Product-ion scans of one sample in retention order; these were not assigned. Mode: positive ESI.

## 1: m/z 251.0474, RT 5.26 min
117.0879, 88 | 123.1284, 122 | 125.1296, 40 | 129.1547, 39 | 143.1568, 73 | 145.1615, 46 | 149.0465, 37 | 153.1350, 53 | 158.0184, 47 | 165.1243, 46 | 175.1489, 109 | 177.0891, 215 | 179.1896, 48 | 191.1297, 124 | 195.1855, 192 | 205.2300, 167 | 207.1685, 56 | 209.1466, 236 | 209.9871, 68 | 215.2435, 204 | 223.2473, 75 | 233.2241, 999.

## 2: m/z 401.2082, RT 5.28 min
115.9860, 61 | 130.9233, 65 | 165.1309, 80 | 177.1648, 63 | 187.0348, 52 | 241.1874, 60 | 271.0916, 44 | 295.2668, 102 | 299.1752, 103 | 301.2715, 99 | 303.2784, 57 | 312.3068, 46 | 327.2853, 67 | 341.0966, 43 | 343.2984, 43 | 356.3340, 56 | 357.2812, 49 | 365.2130, 397 | 373.4201, 52 | 383.2331, 999 | 384.2318, 110 | 389.2696, 68.

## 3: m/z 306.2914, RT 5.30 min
123.1302, 106 | 137.1702, 275 | 165.1354, 83 | 172.2196, 145 | 173.1857, 240 | 175.1214, 201 | 177.2269, 143 | 185.1765, 110 | 197.0737, 160 | 204.1462, 154 | 211.1003, 143 | 245.1136, 135 | 247.1776, 93 | 250.2727, 843 | 252.3186, 357 | 260.0855, 106 | 271.1516, 99 | 274.2813, 171 | 278.2543, 566 | 288.2802, 999 | 289.2370, 402 | 290.7033, 147.

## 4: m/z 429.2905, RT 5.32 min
117.0470, 999 | 246.2419, 29 | 261.2909, 55 | 262.1685, 45 | 270.2307, 22 | 279.1666, 24 | 299.1241, 37 | 311.2647, 28 | 358.1581, 22 | 369.1816, 94 | 371.2393, 477 | 388.1342, 40 | 393.2638, 32 | 394.4576, 24 | 410.3286, 100 | 411.2747, 469 | 412.2103, 196.

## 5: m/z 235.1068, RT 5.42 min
118.1427, 628 | 132.0350, 42 | 137.1022, 27 | 147.1743, 23 | 151.0491, 91 | 152.0466, 38 | 152.9981, 168 | 175.1686, 172 | 177.1066, 80 | 188.9611, 110 | 192.8439, 42 | 193.9395, 999 | 217.1621, 257.

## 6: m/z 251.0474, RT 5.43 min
109.0635, 82 | 111.0464, 79 | 117.1590, 69 | 118.9636, 61 | 133.1013, 79 | 135.1077, 108 | 137.1474, 120 | 161.0607, 89 | 175.1301, 273 | 177.0474, 97 | 181.0710, 135 | 183.1561, 48 | 195.1958, 153 | 205.0802, 105 | 207.1892, 51 | 208.2055, 115 | 209.0599, 137 | 209.8546, 62 | 215.1845, 154 | 216.2434, 121 | 223.1872, 65 | 233.0806, 999.

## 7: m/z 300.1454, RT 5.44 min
116.0097, 76 | 138.1334, 118 | 158.1697, 81 | 159.1357, 79 | 168.0337, 121 | 199.9967, 235 | 202.2137, 98 | 213.1558, 100 | 216.0456, 222 | 224.2073, 460 | 225.1830, 106 | 226.1071, 123 | 251.8438, 187 | 254.1737, 158 | 258.3235, 112 | 265.2039, 123 | 268.2405, 102 | 271.2495, 93 | 272.2433, 112 | 281.2496, 137 | 282.1289, 999 | 283.1297, 765.

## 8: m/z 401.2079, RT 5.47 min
149.1855, 31 | 185.2144, 46 | 197.1345, 29 | 217.2490, 31 | 219.2281, 91 | 229.1936, 43 | 247.2645, 75 | 257.2406, 50 | 268.0976, 30 | 275.2521, 58 | 284.0559, 29 | 295.3170, 67 | 301.2665, 79 | 303.1995, 44 | 314.2883, 33 | 339.0540, 43 | 341.2984, 35 | 343.2040, 114 | 365.2356, 230 | 383.3173, 999 | 384.4041, 38 | 392.4026, 31.

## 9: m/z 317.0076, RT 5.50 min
116.0531, 294 | 118.0488, 90 | 148.0253, 999 | 149.0284, 56 | 150.0211, 919 | 289.2299, 29.

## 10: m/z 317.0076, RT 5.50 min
88.0843, 56 | 116.0137, 899 | 117.0310, 67 | 118.0028, 270 | 147.9785, 999 | 148.9676, 103 | 149.9476, 979 | 168.0735, 28 | 289.2625, 21.

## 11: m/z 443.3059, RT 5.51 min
116.9595, 999 | 172.0761, 30 | 237.2679, 65 | 285.0618, 27 | 288.0038, 45 | 296.1378, 53 | 305.0641, 35 | 319.3351, 29 | 355.2712, 32 | 368.9580, 44 | 383.0195, 146 | 383.8310, 142 | 385.2808, 431 | 386.1208, 57 | 387.2751, 38 | 402.1245, 188 | 406.3476, 59 | 407.3297, 150 | 408.3557, 28 | 425.3604, 184 | 426.2560, 149 | 434.2697, 154.

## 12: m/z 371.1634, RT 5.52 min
111.0823, 51 | 129.0132, 485 | 146.9893, 347 | 158.9177, 109 | 177.1191, 60 | 221.2498, 50 | 241.2181, 330 | 259.1582, 999 | 265.3113, 109 | 268.3373, 112 | 272.0289, 95 | 277.1422, 67 | 281.0865, 51 | 283.1601, 100 | 309.3557, 121 | 311.0549, 189 | 315.2705, 257 | 325.8428, 93 | 328.3527, 48 | 335.2283, 100 | 353.2856, 439 | 354.9297, 109.

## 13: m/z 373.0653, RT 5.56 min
102.0992, 85 | 137.1692, 93 | 147.0811, 191 | 148.0807, 176 | 167.0392, 91 | 168.9938, 129 | 178.1703, 105 | 187.0107, 85 | 222.0482, 347 | 259.2300, 77 | 260.1723, 90 | 272.1902, 163 | 275.1922, 79 | 281.0737, 80 | 311.3251, 194 | 313.1237, 221 | 315.0155, 370 | 317.1895, 160 | 327.3898, 122 | 337.3365, 320 | 354.3617, 201 | 355.3003, 999.

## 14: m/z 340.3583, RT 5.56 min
79.0947, 79 | 116.0439, 176 | 155.1926, 75 | 210.1468, 90 | 214.1714, 84 | 226.1344, 107 | 237.1505, 91 | 241.3009, 120 | 248.1824, 91 | 266.2191, 85 | 276.1498, 119 | 281.0577, 120 | 282.1316, 68 | 285.1351, 120 | 295.0937, 81 | 299.8365, 72 | 302.3780, 212 | 307.1543, 71 | 308.2379, 99 | 313.3406, 70 | 322.3108, 999 | 323.2896, 841.

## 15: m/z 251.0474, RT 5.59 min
99.1377, 102 | 121.0859, 96 | 127.1226, 89 | 131.1332, 30 | 132.1065, 103 | 133.1636, 122 | 141.0346, 44 | 154.9458, 32 | 161.0125, 52 | 167.1244, 32 | 168.0243, 34 | 173.1565, 32 | 181.1948, 781 | 185.1779, 55 | 191.2437, 95 | 194.2494, 46 | 195.1042, 67 | 205.2076, 164 | 209.1966, 155 | 209.9804, 204 | 233.1559, 999 | 234.1659, 45.

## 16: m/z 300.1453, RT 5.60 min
80.9791, 95 | 128.1575, 83 | 151.0985, 49 | 156.1595, 110 | 198.9993, 100 | 227.2131, 66 | 229.9819, 54 | 238.2581, 544 | 239.2579, 145 | 240.2630, 225 | 243.2151, 95 | 253.1719, 49 | 254.1531, 243 | 255.1980, 60 | 257.2061, 62 | 258.1807, 194 | 258.8503, 69 | 262.0799, 75 | 268.1759, 223 | 271.1082, 74 | 282.2646, 561 | 283.2226, 999.

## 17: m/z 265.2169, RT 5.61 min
149.1548, 44 | 159.1519, 128 | 173.2216, 39 | 191.2257, 36 | 206.1129, 386 | 207.1628, 31 | 219.1979, 21 | 229.1769, 822 | 237.1208, 27 | 247.2122, 999.

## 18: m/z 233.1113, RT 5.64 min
67.0598, 31 | 100.0915, 33 | 107.1377, 295 | 108.1246, 33 | 133.0008, 146 | 135.1522, 29 | 137.1303, 162 | 149.0866, 97 | 150.0785, 45 | 151.0108, 267 | 155.1359, 165 | 158.1436, 59 | 163.0997, 209 | 171.2123, 159 | 173.0971, 999 | 190.9414, 509 | 197.2093, 154 | 205.1700, 365 | 216.0836, 65 | 218.0132, 331.

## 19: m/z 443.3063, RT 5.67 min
117.0997, 999 | 211.1142, 20 | 348.9559, 24 | 356.9643, 31 | 365.2646, 23 | 369.1262, 27 | 381.9687, 24 | 383.1165, 96 | 384.4196, 168 | 385.2346, 454 | 402.0948, 36 | 407.1949, 66 | 425.3224, 121 | 426.2753, 64.

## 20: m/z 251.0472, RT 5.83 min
113.0666, 54 | 119.0813, 88 | 121.0875, 42 | 125.1192, 51 | 135.1678, 154 | 136.1456, 42 | 139.1174, 83 | 145.0880, 50 | 149.1497, 139 | 155.2008, 134 | 159.1945, 54 | 175.1728, 191 | 183.1520, 66 | 191.0042, 121 | 193.1556, 216 | 195.2167, 152 | 205.0376, 148 | 209.2346, 354 | 215.0430, 258 | 223.2393, 42 | 233.1569, 999 | 234.0439, 72.

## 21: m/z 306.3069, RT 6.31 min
91.0566, 151 | 92.0591, 72 | 212.2049, 453 | 213.2026, 999.

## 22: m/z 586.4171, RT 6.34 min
132.9452, 30 | 147.0262, 57 | 177.0152, 40 | 185.1845, 46 | 190.9970, 63 | 221.0712, 25 | 229.1220, 297 | 235.0397, 287 | 265.1657, 35 | 273.1262, 267 | 279.0637, 129 | 317.2110, 28 | 323.1965, 37 | 341.2608, 24 | 361.2030, 21 | 367.1564, 27 | 385.2363, 26 | 429.1765, 479 | 567.3830, 21 | 568.0698, 33 | 569.3397, 999.

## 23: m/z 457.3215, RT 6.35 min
117.1212, 999 | 190.1418, 21 | 190.9367, 24 | 262.0560, 33 | 311.2494, 34 | 329.2911, 92 | 330.1964, 27 | 357.1638, 43 | 397.1062, 145 | 397.9294, 46 | 399.0378, 498 | 401.1703, 26 | 411.1204, 23 | 416.2397, 70 | 421.2082, 70 | 438.2680, 26 | 439.3806, 260 | 440.1765, 137.

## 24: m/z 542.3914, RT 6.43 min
133.0792, 37 | 141.0683, 21 | 147.0129, 45 | 177.1611, 30 | 185.0795, 33 | 191.0823, 51 | 221.0751, 35 | 229.1322, 219 | 235.0591, 203 | 265.1211, 24 | 273.1831, 199 | 279.0877, 58 | 297.1443, 23 | 323.1935, 26 | 341.2129, 26 | 367.0783, 29 | 385.1717, 535 | 523.4587, 22 | 525.2756, 999.

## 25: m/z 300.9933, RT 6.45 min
145.0654, 11 | 165.9786, 27 | 223.1125, 151 | 300.9932, 999.

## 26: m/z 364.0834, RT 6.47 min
99.1120, 252 | 126.1291, 344 | 133.1317, 121 | 165.1205, 455 | 221.1772, 124 | 245.1800, 125 | 247.2044, 169 | 248.1662, 122 | 249.2251, 114 | 260.0143, 537 | 286.1872, 129 | 290.1609, 360 | 301.2816, 114 | 303.2698, 217 | 307.9554, 149 | 318.3786, 168 | 322.3050, 263 | 329.3999, 158 | 332.3048, 144 | 345.3803, 168 | 346.4153, 999 | 347.3767, 300.

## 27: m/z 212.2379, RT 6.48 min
66.9242, 41 | 117.9430, 999 | 153.1635, 190 | 156.1872, 78 | 156.9821, 212 | 167.1618, 83 | 170.0449, 40 | 194.1481, 583 | 195.1133, 622.

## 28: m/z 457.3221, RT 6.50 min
115.9086, 29 | 117.0506, 999 | 229.1252, 38 | 299.9163, 25 | 329.3386, 77 | 339.1640, 37 | 357.1738, 60 | 397.1234, 123 | 398.3811, 207 | 399.2915, 429 | 413.2234, 22 | 416.1614, 20 | 421.2843, 50 | 439.3254, 318 | 440.2950, 79 | 441.3904, 28 | 448.3380, 22.

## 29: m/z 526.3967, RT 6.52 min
227.1672, 268 | 509.3964, 999 | 510.0304, 382.

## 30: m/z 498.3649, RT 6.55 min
103.0059, 74 | 132.9724, 28 | 177.0035, 25 | 190.9931, 25 | 229.1113, 220 | 235.0270, 155 | 265.0621, 27 | 273.1235, 162 | 279.0415, 40 | 341.1518, 463 | 480.7001, 137 | 481.3019, 999 | 481.9245, 25.

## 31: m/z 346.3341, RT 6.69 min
83.0631, 114 | 93.1224, 78 | 95.0448, 115 | 101.0944, 51 | 106.9984, 92 | 109.1352, 104 | 112.1237, 62 | 116.1237, 47 | 121.0942, 255 | 122.1241, 63 | 135.0233, 299 | 136.1647, 62 | 149.1317, 168 | 158.1287, 88 | 163.0719, 99 | 172.1490, 116 | 187.1478, 46 | 253.2948, 75 | 254.3014, 999 | 271.3248, 104 | 272.2968, 971 | 328.2474, 141.

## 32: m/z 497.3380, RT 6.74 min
200.0069, 28 | 212.9611, 26 | 228.2224, 38 | 236.1276, 30 | 263.0843, 27 | 377.2023, 77 | 379.1346, 22 | 420.7229, 24 | 422.2316, 23 | 426.2273, 999 | 427.1517, 35 | 437.1861, 131 | 438.6696, 30 | 439.2913, 46 | 441.3617, 85 | 453.3093, 23 | 461.9767, 25 | 465.3681, 27 | 469.4763, 61 | 479.2471, 60 | 480.3759, 460 | 489.2192, 46.

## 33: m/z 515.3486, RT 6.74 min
329.2655, 64 | 374.2815, 52 | 401.0977, 99 | 406.8036, 72 | 415.0367, 77 | 415.6808, 59 | 421.1538, 178 | 422.3153, 95 | 426.2818, 999 | 427.0546, 64 | 444.1686, 273 | 455.2499, 81 | 456.9933, 298 | 469.2495, 101 | 479.1257, 61 | 480.4114, 72 | 483.2173, 73 | 496.6775, 218 | 497.4055, 599 | 498.3341, 212 | 506.4326, 321 | 507.0858, 94.

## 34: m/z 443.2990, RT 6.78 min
101.0734, 74 | 145.0331, 123 | 188.1538, 131 | 227.1951, 288 | 228.1117, 108 | 239.2488, 79 | 245.1794, 74 | 249.1780, 109 | 316.1075, 67 | 338.2396, 144 | 356.2232, 104 | 365.1556, 137 | 381.2440, 144 | 383.1532, 526 | 384.3289, 146 | 385.1765, 206 | 397.4186, 94 | 407.2078, 158 | 415.3677, 83 | 425.2452, 999 | 426.2245, 328 | 434.7244, 338.

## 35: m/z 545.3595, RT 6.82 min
104.1070, 277 | 167.9802, 307 | 184.0741, 999 | 185.9914, 176 | 207.0819, 77 | 289.1951, 205 | 292.1147, 80 | 479.1382, 80 | 485.2041, 493 | 503.2142, 138 | 527.3367, 89 | 528.7889, 92.

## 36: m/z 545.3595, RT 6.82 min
167.9920, 66 | 184.0722, 154 | 185.1738, 43 | 273.7086, 24 | 346.4077, 23 | 362.2313, 31 | 389.2963, 36 | 402.1520, 83 | 424.2092, 20 | 468.3087, 30 | 472.2374, 38 | 473.7575, 62 | 483.5228, 22 | 485.1689, 999 | 485.9576, 57 | 487.0391, 34 | 503.2538, 40 | 509.2704, 41 | 510.4736, 22 | 527.3644, 490 | 528.3088, 302 | 529.2924, 37.

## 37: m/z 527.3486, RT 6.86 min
132.9494, 51 | 255.2817, 197 | 256.2379, 94 | 289.2620, 98 | 327.1452, 401 | 328.1552, 402 | 355.3029, 59 | 359.2207, 108 | 385.2817, 59 | 386.2729, 451 | 391.0633, 52 | 419.4436, 90 | 438.0496, 68 | 466.2659, 160 | 467.3665, 64 | 469.2073, 252 | 484.0909, 155 | 508.5386, 257 | 509.3257, 750 | 510.3932, 999 | 518.5120, 59 | 519.3008, 85.

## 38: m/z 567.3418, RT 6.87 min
120.9664, 53 | 195.0038, 38 | 204.0040, 39 | 222.0146, 319 | 240.0124, 23 | 264.0128, 21 | 296.0422, 24 | 346.3344, 176 | 448.2826, 117 | 466.2932, 999 | 535.3043, 54 | 567.3386, 164.

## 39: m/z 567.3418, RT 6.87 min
221.9894, 128 | 448.3310, 65 | 466.3774, 999 | 535.3503, 144 | 549.3599, 211.

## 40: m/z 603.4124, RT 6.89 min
265.2048, 55 | 319.2278, 41 | 335.1235, 65 | 339.3051, 47 | 484.2196, 354 | 502.2747, 63 | 503.3403, 165 | 527.4084, 228 | 528.4419, 43 | 540.6475, 65 | 545.3705, 103 | 546.4790, 37 | 553.0209, 124 | 559.1613, 51 | 568.4057, 47 | 570.3456, 87 | 571.1748, 666 | 571.7905, 39 | 584.4808, 65 | 585.3705, 999 | 586.4318, 180 | 594.2641, 282.

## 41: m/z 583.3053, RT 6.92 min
238.0031, 21 | 464.3206, 999 | 482.3263, 158 | 495.3671, 37 | 551.3098, 639 | 565.3550, 135.

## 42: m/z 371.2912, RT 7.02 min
111.0280, 167 | 128.9514, 503 | 147.0499, 272 | 158.9872, 155 | 185.0965, 92 | 226.9838, 102 | 241.0268, 281 | 251.1991, 108 | 259.0934, 999 | 265.2098, 170 | 279.2323, 80 | 283.2559, 278 | 290.1384, 72 | 309.3432, 233 | 311.1336, 260 | 315.2159, 80 | 329.1595, 75 | 335.3163, 79 | 339.0547, 144 | 353.3547, 403 | 354.1978, 271 | 355.1398, 143.

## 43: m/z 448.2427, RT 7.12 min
141.0339, 65 | 289.9947, 165 | 307.1326, 59 | 308.3515, 39 | 348.0805, 82 | 348.7241, 315 | 363.0448, 39 | 364.7643, 101 | 377.1452, 74 | 389.9771, 111 | 390.9298, 62 | 392.1465, 38 | 402.3653, 77 | 406.0525, 47 | 410.3386, 166 | 412.2043, 53 | 420.4110, 45 | 429.1617, 48 | 430.2371, 573 | 431.2705, 598 | 438.7806, 38 | 439.8352, 999.

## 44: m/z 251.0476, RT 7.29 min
99.0448, 59 | 107.1332, 51 | 119.0894, 55 | 123.0354, 81 | 133.1694, 35 | 137.0513, 123 | 141.1520, 87 | 149.1130, 77 | 152.9308, 57 | 157.0646, 41 | 159.1563, 32 | 163.1356, 63 | 175.1541, 52 | 191.1900, 75 | 193.0778, 198 | 195.2517, 73 | 196.1299, 100 | 209.1912, 452 | 215.1271, 127 | 219.1983, 30 | 222.1494, 85 | 233.2356, 999.

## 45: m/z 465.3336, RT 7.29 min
184.1298, 73 | 251.1349, 183 | 283.3006, 64 | 335.2219, 45 | 336.1510, 76 | 339.0961, 43 | 344.3199, 56 | 359.4127, 46 | 360.4366, 60 | 377.1728, 999 | 381.7670, 44 | 403.1116, 235 | 405.2236, 286 | 406.3575, 49 | 419.1751, 56 | 421.3080, 43 | 424.2649, 120 | 429.4396, 113 | 446.7039, 90 | 447.4817, 393 | 448.3965, 47 | 456.4312, 56.

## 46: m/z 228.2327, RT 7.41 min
186.0605, 6 | 228.2329, 999.

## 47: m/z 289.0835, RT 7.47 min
109.1045, 88 | 121.1397, 66 | 135.1696, 69 | 154.1664, 42 | 161.0932, 28 | 163.1803, 28 | 172.1700, 28 | 175.1505, 52 | 192.0133, 78 | 200.0199, 42 | 206.9502, 34 | 209.1924, 81 | 228.2105, 107 | 229.1142, 84 | 230.0973, 36 | 246.2806, 59 | 253.3111, 999 | 255.1504, 649 | 256.2093, 36 | 261.3174, 73 | 271.1396, 626 | 272.1598, 562.

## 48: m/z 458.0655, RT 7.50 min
133.1301, 48 | 138.1550, 30 | 181.0014, 37 | 182.1208, 33 | 191.8468, 30 | 191.9955, 32 | 199.0267, 32 | 207.0054, 230 | 209.0011, 153 | 249.0359, 34 | 255.0978, 67 | 256.7623, 36 | 261.8985, 35 | 267.9896, 29 | 272.0589, 49 | 274.0541, 36 | 289.0837, 999 | 290.0868, 179 | 291.0791, 899 | 314.9896, 30 | 346.2821, 32 | 422.3817, 33.

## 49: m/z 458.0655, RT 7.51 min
289.0450, 999 | 290.0997, 189 | 291.0797, 992 | 398.1940, 57 | 399.0240, 30 | 400.1958, 20 | 417.1302, 21 | 439.3661, 38 | 440.2949, 43 | 441.3320, 261.

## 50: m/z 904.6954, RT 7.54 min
173.0384, 84 | 231.0592, 621 | 233.0980, 171 | 247.1170, 56 | 289.0769, 335 | 291.0996, 143 | 309.2212, 59 | 347.1808, 245 | 349.2833, 88 | 404.7204, 87 | 405.3990, 104 | 407.2319, 142 | 425.3613, 57 | 465.1053, 53 | 523.3904, 91 | 599.3497, 111 | 768.1944, 76 | 880.0281, 50 | 885.5311, 122 | 886.8192, 514 | 887.6446, 999 | 899.9163, 75.

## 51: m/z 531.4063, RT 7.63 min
104.1073, 40 | 184.0742, 999 | 185.0778, 385 | 186.0786, 263 | 513.3975, 28 | 531.4072, 24.

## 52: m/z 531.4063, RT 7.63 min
184.0462, 798 | 185.0458, 387 | 186.0370, 266 | 511.4522, 35 | 512.5527, 51 | 513.4213, 999 | 514.1149, 38.

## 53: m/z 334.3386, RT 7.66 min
91.0789, 137 | 92.0878, 71 | 241.2986, 999 | 242.2870, 29.

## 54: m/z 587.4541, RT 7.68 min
240.2439, 112 | 303.1594, 107 | 327.2139, 148 | 363.2425, 118 | 481.3399, 165 | 482.3948, 390 | 483.3329, 756 | 487.4152, 167 | 494.3014, 164 | 495.4633, 101 | 509.3190, 210 | 519.4305, 121 | 526.6842, 310 | 528.0054, 142 | 529.1722, 481 | 543.4803, 106 | 551.3492, 247 | 552.5493, 187 | 560.6898, 165 | 569.3593, 999 | 570.4186, 201 | 575.5839, 352.

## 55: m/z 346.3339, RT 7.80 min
81.0821, 83 | 83.1050, 50 | 85.0721, 58 | 93.1052, 50 | 95.0501, 113 | 96.0877, 57 | 97.0890, 91 | 98.1328, 55 | 99.1008, 51 | 111.0936, 66 | 121.0712, 208 | 135.0507, 246 | 136.0841, 50 | 149.0995, 139 | 150.0807, 50 | 153.0677, 50 | 158.1498, 81 | 172.1682, 76 | 253.3006, 91 | 254.2821, 499 | 271.2859, 138 | 272.2792, 999.

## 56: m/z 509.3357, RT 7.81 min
120.9665, 511 | 145.9984, 56 | 164.0090, 771 | 195.0037, 34 | 346.3345, 999 | 368.3165, 116 | 448.2813, 23 | 466.2937, 999 | 509.3378, 148.

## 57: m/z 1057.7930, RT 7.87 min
104.1074, 515 | 184.0742, 766 | 185.0778, 26 | 258.1113, 27 | 511.3911, 135 | 512.3944, 27 | 529.4012, 999 | 530.4048, 199.

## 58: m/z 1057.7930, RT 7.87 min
511.4085, 218 | 528.6364, 71 | 529.6374, 999 | 530.4553, 23 | 543.3754, 85 | 632.3835, 297.

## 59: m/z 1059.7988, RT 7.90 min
104.1073, 708 | 105.1105, 116 | 184.0741, 999 | 185.0778, 164 | 186.0785, 50 | 258.1111, 26 | 511.3909, 67 | 512.3938, 84 | 513.3967, 60 | 529.4013, 504 | 530.4045, 665 | 531.4071, 378.

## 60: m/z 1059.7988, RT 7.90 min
511.4257, 129 | 512.4230, 144 | 513.3958, 40 | 529.4434, 897 | 530.4200, 999 | 531.4175, 271 | 543.4214, 62 | 544.4635, 80 | 632.5707, 207 | 633.5214, 285 | 634.5280, 89.

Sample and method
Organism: Homo sapiens
MS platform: LTQ Orbitrap Velos
Preparation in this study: Bligh-Dyer chloroform/methanol/water extraction with internal standards; reverse-phase CSH C18 LC-MS/MS on Velos Orbitrap, positive mode, 34 min gradient.
Strain: HEK293T-ACE2
Treatment: SARS-CoV-2 infection (USA-WA1/2020)
Material: cells
Data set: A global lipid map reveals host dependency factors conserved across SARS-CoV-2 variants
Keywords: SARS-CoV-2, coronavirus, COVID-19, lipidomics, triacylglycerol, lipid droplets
